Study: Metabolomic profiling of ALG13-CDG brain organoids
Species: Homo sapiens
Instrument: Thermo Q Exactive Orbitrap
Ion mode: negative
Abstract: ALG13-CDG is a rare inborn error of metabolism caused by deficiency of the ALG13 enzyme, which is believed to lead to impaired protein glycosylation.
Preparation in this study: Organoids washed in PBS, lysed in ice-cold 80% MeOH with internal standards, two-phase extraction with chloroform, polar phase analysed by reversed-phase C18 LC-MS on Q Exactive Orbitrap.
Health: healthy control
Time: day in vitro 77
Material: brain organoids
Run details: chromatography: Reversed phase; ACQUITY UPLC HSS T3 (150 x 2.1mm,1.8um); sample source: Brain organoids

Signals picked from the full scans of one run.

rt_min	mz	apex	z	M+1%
28.22	324.217	3.7e6	1	19
28.22	692.521	8.9e5	1	45
28.22	317.139	6.4e5	-	-
28.22	439.318	6.4e5	-	-
28.23	325.249	1.3e7	1	18
28.23	265.228	4.0e6	1	17
28.23	320.199	1.6e6	1	17
28.23	511.376	9.4e5	-	-
28.25	344.243	1.7e7	1	19
28.25	427.281	2.6e6	1	29
28.25	252.160	1.9e6	1	14
28.25	347.233	6.7e5	-	-
28.26	328.223	1.4e6	1	16
28.26	409.270	1.0e6	1	28
28.26	309.254	7.8e5	-	-
28.26	301.205	5.6e5	-	-
28.29	344.234	7.5e5	-	-
28.30	337.285	4.6e6	1	20
28.30	293.179	1.1e6	-	-
28.31	310.238	3.2e6	1	18
28.31	220.134	1.7e6	-	-
28.32	283.137	8.1e5	-	-
28.34	264.197	6.1e6	1	17
28.34	358.259	4.7e6	1	18
28.34	309.207	1.5e6	1	20
28.34	313.078	5.9e5	-	-
28.35	294.207	1.1e6	1	20
28.35	295.238	7.7e5	-	-
28.36	285.207	2.2e6	1	16
28.36	361.270	6.9e5	-	-
28.37	463.318	1.8e6	1	25
28.37	419.105	7.6e5	-	-
28.38	141.017	1.5e7	-	-
28.38	371.327	4.2e6	1	19
28.40	332.222	1.2e6	1	23
28.40	392.364	8.7e5	1	26
28.40	452.386	7.7e5	-	-
28.41	130.944	1.7e7	-	-
28.42	169.017	1.2e6	-	-
28.42	254.212	8.9e5	-	-
28.43	407.291	1.4e6	1	27
28.44	270.207	1.7e6	1	16
28.45	314.233	3.9e6	1	18
28.45	128.108	2.2e6	-	-
28.47	351.264	1.5e7	1	21
28.47	425.302	4.0e6	1	24
28.47	268.228	1.5e6	1	17
28.47	222.150	1.2e6	1	15
28.48	387.241	5.8e5	-	-
28.49	393.348	5.2e6	-	-
28.49	269.212	1.4e6	1	17
28.49	349.285	6.5e5	-	-
28.50	453.370	9.6e6	1	30
28.50	355.296	5.7e5	-	-
28.51	130.944	1.6e7	-	-
28.51	266.212	1.5e7	1	16
28.51	302.189	2.4e6	1	20
28.51	429.325	9.3e5	1	43
28.52	394.351	1.4e6	-	-
28.52	533.433	7.6e5	1	31
28.52	257.212	5.7e5	-	-
28.53	312.217	2.5e6	1	19
28.53	398.291	1.3e6	-	-
28.54	393.275	2.4e6	1	21
28.54	493.365	8.7e5	-	-
28.57	453.297	7.8e5	1	25
28.58	185.155	2.3e6	1	12
28.58	423.286	1.6e6	1	33
28.59	363.264	1.5e6	1	24
28.59	362.196	9.3e5	1	24
28.59	477.297	5.5e5	-	-
28.60	346.201	3.2e6	1	23
28.60	233.154	2.9e6	1	15
28.60	451.318	1.1e6	1	28
28.60	326.224	6.1e5	-	-
28.61	411.286	2.6e6	1	26
28.61	370.259	1.8e6	1	21
28.61	382.259	7.6e5	-	-
28.62	369.275	4.3e6	1	20
28.62	477.334	1.6e6	1	31
28.63	309.254	8.8e5	1	22
28.63	347.150	5.8e5	-	-
28.63	96.960	5.6e5	-	-
28.64	266.147	8.8e5	-	-
28.65	342.227	1.1e7	1	20
28.65	464.302	1.4e6	1	25
28.66	401.302	1.2e6	1	22
28.66	350.233	1.2e6	1	22
28.66	302.233	1.0e6	-	-
28.66	375.264	7.8e5	-	-
28.67	322.238	7.9e5	-	-
28.70	234.186	3.0e6	-	-
28.70	295.238	9.2e5	-	-
28.74	298.156	3.4e6	-	-
28.74	384.275	1.2e6	1	21
28.74	371.254	1.2e6	1	19
28.74	423.322	1.1e6	1	25
28.74	309.152	9.3e5	1	22
28.75	457.328	6.7e5	-	-
28.77	354.264	1.9e6	-	-
28.77	415.317	1.6e6	1	26
28.77	262.181	9.5e5	-	-
28.79	279.196	5.8e5	-	-
28.80	130.944	1.5e7	-	-
28.81	352.248	2.0e6	-	-
28.81	346.259	1.6e6	1	22
28.82	444.308	1.5e6	-	-
28.83	399.286	4.1e6	1	23
28.83	480.344	1.0e6	1	28
28.83	269.212	7.3e5	-	-
28.86	296.223	1.3e6	1	16
28.86	419.291	1.2e6	-	-
28.87	357.275	3.1e6	1	22
28.87	254.249	5.5e5	-	-
28.89	311.222	2.0e6	1	15
28.89	384.286	6.9e5	-	-
28.92	339.264	1.1e6	-	-
28.92	336.301	6.1e5	-	-
28.93	208.134	2.0e6	-	-
28.93	401.338	1.7e6	1	23
28.93	197.155	1.4e6	1	14
28.93	321.173	9.9e5	-	-
28.93	340.248	9.0e5	-	-
28.95	340.212	1.4e6	-	-
28.96	400.306	6.7e5	-	-
28.97	206.155	7.6e5	-	-
28.99	343.296	7.3e5	-	-
29.01	466.365	6.8e5	-	-
29.04	437.338	3.3e6	1	23
29.05	339.301	8.8e5	-	-
29.05	477.297	5.6e5	-	-
29.06	130.944	1.4e7	-	-
29.06	141.017	1.2e7	-	-
29.06	263.165	7.3e5	-	-
29.07	309.173	4.0e6	1	14
29.07	359.254	1.6e6	1	19
29.08	393.348	3.1e6	-	-
29.08	362.269	6.6e5	-	-
29.09	295.227	1.8e6	1	19
29.09	400.326	9.0e5	-	-
29.09	367.296	5.5e5	-	-
29.10	441.297	1.5e6	1	23
29.12	130.944	1.4e7	-	-
29.12	465.334	2.6e6	1	30
29.12	493.328	7.5e5	1	23
29.12	433.307	2.6e6	1	27
29.13	434.302	7.2e5	-	-
29.14	425.302	1.5e7	1	24
29.14	477.334	1.4e6	1	31
29.14	401.257	1.4e6	1	24
29.14	279.163	8.7e5	-	-
29.14	453.297	8.0e5	1	25
29.14	592.434	6.4e5	-	-
29.17	271.228	3.2e6	1	18
29.17	323.233	1.3e6	1	19
29.17	338.269	8.1e5	-	-
29.18	312.171	4.4e6	-	-
29.18	336.254	1.4e6	-	-
29.19	307.275	5.5e5	-	-
29.20	330.228	1.1e6	1	21
29.20	394.352	8.1e5	-	-
29.21	399.286	2.5e6	1	22
29.21	409.343	1.1e6	1	26
29.22	268.228	5.5e6	1	17
29.22	185.155	1.9e6	1	12
29.22	479.386	6.2e5	-	-
29.23	130.944	1.7e7	-	-
29.23	313.175	1.0e6	-	-
29.24	141.017	1.1e7	-	-
29.24	275.168	1.6e6	1	16
29.25	284.223	2.8e6	-	-
29.25	323.168	7.4e5	-	-
29.25	258.207	5.5e5	-	-
29.27	353.199	2.5e6	1	23
29.27	311.158	6.4e5	-	-
29.28	427.281	4.1e6	1	25
29.28	385.306	3.3e6	1	21
29.28	252.160	2.0e6	1	14
29.28	325.285	1.6e6	1	20
29.28	368.263	6.4e5	-	-
29.29	447.323	2.4e6	1	28
29.29	424.343	8.8e5	-	-
29.29	403.237	6.5e5	-	-
29.30	423.286	9.5e5	1	22
29.31	441.333	7.6e5	-	-
29.32	393.311	5.7e5	-	-
29.33	130.944	1.7e7	-	-
29.33	412.270	2.4e6	1	22
29.33	320.306	2.0e6	1	20
29.33	321.210	2.0e6	1	17
29.33	380.327	1.1e6	1	28
29.33	643.443	8.7e5	1	40
29.34	365.280	5.8e6	1	22
29.34	415.317	1.5e6	1	24
29.34	347.269	9.9e5	-	-
29.34	393.171	6.9e5	-	-
29.34	824.551	5.4e5	1	47
29.37	371.291	1.5e7	1	21
29.37	180.176	7.5e5	-	-
29.37	481.257	5.8e5	-	-
29.37	373.270	5.4e5	-	-
29.38	334.238	2.5e6	1	21
29.38	397.226	1.0e6	-	-
29.39	386.290	3.8e6	1	22
29.39	464.302	1.0e6	-	-
29.42	429.297	1.0e6	-	-
29.42	414.333	5.9e5	-	-
29.43	369.275	4.3e6	1	22
29.44	141.017	1.0e7	-	-
29.48	130.944	1.5e7	-	-
29.48	357.275	5.4e6	1	21
29.48	313.238	9.5e5	-	-
29.49	382.259	7.6e5	-	-
29.49	223.170	5.7e5	-	-
29.50	353.280	2.4e6	1	20
29.50	578.491	5.9e5	-	-
29.53	337.285	1.7e6	1	22
29.54	397.307	1.3e6	1	23
29.55	451.354	1.0e6	1	26
29.55	536.407	8.7e5	-	-
29.56	341.127	2.5e6	1	9
29.56	449.302	2.2e6	1	23
29.56	366.264	1.6e6	1	19
29.56	415.354	1.1e6	1	25
29.57	529.302	2.8e6	1	26
29.58	130.944	1.2e7	-	-
29.58	542.454	5.7e5	1	39
29.59	359.254	1.1e6	1	17
29.60	430.365	6.7e6	1	24
29.60	293.179	4.0e6	1	14
29.60	250.145	1.6e6	-	-
29.60	370.343	1.5e6	1	23
29.61	130.944	1.3e7	-	-
29.61	270.207	9.3e5	1	21
29.61	262.181	7.8e5	-	-
29.61	336.217	5.6e5	-	-
29.62	430.329	1.1e6	1	22
29.62	295.202	7.5e5	-	-
29.63	321.219	1.0e6	-	-
29.65	421.307	1.4e6	1	23
29.65	507.273	8.3e5	1	29
29.65	466.365	5.6e5	-	-
29.66	199.170	4.4e6	1	15
29.66	297.243	2.7e6	1	18
29.66	324.254	1.1e6	1	19
29.70	130.944	1.3e7	-	-
29.70	362.254	3.6e6	1	20
29.70	439.318	1.3e6	-	-
29.71	205.160	2.1e6	1	15
29.71	269.187	6.4e5	-	-
29.72	165.041	6.0e5	-	-
29.74	346.249	1.8e6	1	21
29.74	379.296	1.1e6	1	25
29.74	531.273	6.8e5	1	34
29.77	130.944	1.4e7	-	-
29.77	428.313	1.2e6	1	20
29.77	414.286	9.2e5	1	25
29.77	657.459	5.8e5	1	40
29.79	380.280	6.8e6	1	23
29.79	320.259	6.8e5	-	-
29.80	139.076	2.8e6	1	9
29.80	389.257	1.9e6	1	25
29.80	192.139	9.4e5	-	-
29.80	213.197	5.8e5	-	-
29.81	272.223	3.3e6	1	15
29.81	296.222	2.4e6	1	18
29.82	399.286	1.2e6	1	22
29.82	354.264	8.4e5	1	23
29.84	130.944	1.4e7	-	-
29.86	284.223	5.2e6	1	15
29.86	320.199	5.9e5	-	-
29.87	340.248	9.4e5	1	21
29.87	330.228	8.2e5	1	18
29.87	247.170	6.2e5	-	-
29.87	319.227	5.4e5	-	-
29.87	400.306	4.6e6	1	22
29.88	407.291	1.0e6	1	26
29.88	347.269	8.2e5	1	24
29.88	653.301	7.8e5	1	39
29.89	429.333	1.9e6	1	24
29.90	453.333	2.2e6	1	26
29.90	424.343	1.6e6	1	28
29.91	129.056	2.4e6	-	-
29.91	227.213	7.4e5	-	-
29.92	297.254	1.2e6	1	19
29.92	441.297	9.8e5	1	24
29.93	421.379	2.7e6	1	27
29.93	433.307	2.6e6	1	27
29.95	141.017	8.5e6	-	-
29.95	401.130	1.6e6	-	-
29.95	337.205	6.4e5	-	-
29.96	397.307	2.5e6	1	24
29.96	337.285	1.3e6	1	22
29.96	362.269	6.3e5	-	-
29.98	371.291	2.6e6	1	20
29.98	335.270	1.4e6	1	21
29.98	424.306	9.9e5	-	-
29.99	297.243	6.8e5	-	-
30.02	550.459	1.1e6	1	39
30.04	130.944	1.1e7	-	-
30.05	483.344	1.4e6	1	27
30.05	485.360	1.2e6	1	29
30.06	531.318	7.4e5	-	-
30.07	339.199	1.6e7	-	-
30.07	413.338	1.3e6	1	29
30.07	353.316	5.9e5	-	-
30.08	380.280	1.3e7	1	24
30.08	505.302	2.4e6	1	27
30.08	356.235	8.0e5	1	34
30.09	461.152	3.6e6	-	-
30.09	509.289	2.4e6	1	29
30.09	467.349	1.4e6	1	25
30.09	463.149	5.4e5	-	-
30.10	340.202	3.4e6	1	8
30.10	376.270	3.2e6	-	-
30.10	368.280	1.4e6	1	22
30.10	320.259	9.9e5	-	-
30.10	366.264	6.0e5	-	-
30.12	462.152	6.4e5	-	-
30.13	484.376	6.0e5	-	-
30.13	271.228	2.5e6	1	20
30.13	272.223	2.5e6	1	17
30.13	341.195	7.3e5	-	-
30.13	653.301	6.3e5	1	37
30.14	299.233	4.3e6	1	17
30.14	212.165	2.0e6	1	15
30.15	377.272	1.2e6	1	17
30.15	342.264	1.1e6	1	20
30.16	369.275	2.8e6	1	22
30.16	429.297	1.9e6	1	23
30.16	455.328	7.6e5	1	31
30.19	405.287	1.2e6	1	26
30.19	225.186	7.3e5	-	-
30.21	142.124	4.1e6	1	9
30.21	197.155	2.1e6	-	-
30.21	365.280	1.8e6	1	21
30.21	386.291	9.4e5	1	24
30.22	283.239	4.0e6	1	17
30.22	376.262	1.4e6	1	24
30.22	481.329	9.7e5	1	30
30.22	332.270	8.5e5	-	-
30.22	405.311	7.3e5	-	-
30.25	393.311	2.2e6	1	26
30.25	493.328	1.0e6	1	26
30.25	388.285	5.6e5	-	-
30.26	441.370	8.0e5	1	28
30.26	442.292	6.0e5	-	-
30.27	411.286	8.8e5	1	24
30.27	487.354	5.8e5	1	30
30.28	438.359	6.9e6	1	27
30.28	319.227	1.5e6	1	24
30.28	299.259	1.3e6	-	-
30.28	384.254	5.7e5	-	-
30.29	345.194	6.6e5	-	-
30.30	284.223	5.1e6	1	19
30.30	371.291	1.1e6	1	20
30.31	431.313	1.3e6	1	25
30.31	213.186	9.0e5	-	-
30.32	416.301	2.1e6	-	-
30.33	130.944	1.1e7	-	-
30.33	114.092	2.4e6	-	-
30.33	351.253	9.3e5	1	25
30.34	406.296	5.8e5	-	-
30.34	426.370	5.6e5	1	29
30.35	428.349	4.7e6	1	21
30.35	368.328	2.1e6	1	22
30.35	481.401	6.9e5	1	26
30.38	196.171	2.2e6	1	12
30.38	468.381	6.6e5	1	35
30.38	408.359	6.4e5	1	22
30.39	354.264	4.3e6	1	23
30.40	417.333	1.3e6	-	-
30.42	397.307	1.3e6	-	-
30.43	415.354	1.4e6	1	24
30.45	158.119	1.3e7	1	8
30.47	415.317	1.3e7	1	24
30.47	227.213	7.2e6	1	13
30.47	427.318	5.8e6	1	24
30.47	391.274	1.5e6	1	23
30.47	401.302	1.5e6	1	23
30.47	139.076	1.4e6	-	-
30.47	304.228	1.2e6	1	23
30.48	496.412	2.6e6	1	31
30.48	403.273	1.3e6	-	-
30.48	486.391	7.1e5	-	-
30.48	471.380	6.6e5	1	33
30.51	89.025	5.9e6	-	-
30.51	75.009	4.2e6	-	-
30.51	117.019	1.3e6	-	-
30.51	98.025	1.0e6	-	-
30.51	128.035	8.1e5	-	-
30.53	413.374	4.8e6	1	26
30.53	248.202	2.5e6	1	19
30.53	335.270	1.2e6	-	-
30.53	272.223	1.1e6	1	16
30.53	332.270	9.6e5	-	-
30.53	240.233	9.2e5	-	-
30.55	251.201	2.9e6	1	17
30.56	463.318	3.6e6	1	30
30.56	403.296	2.0e6	1	22
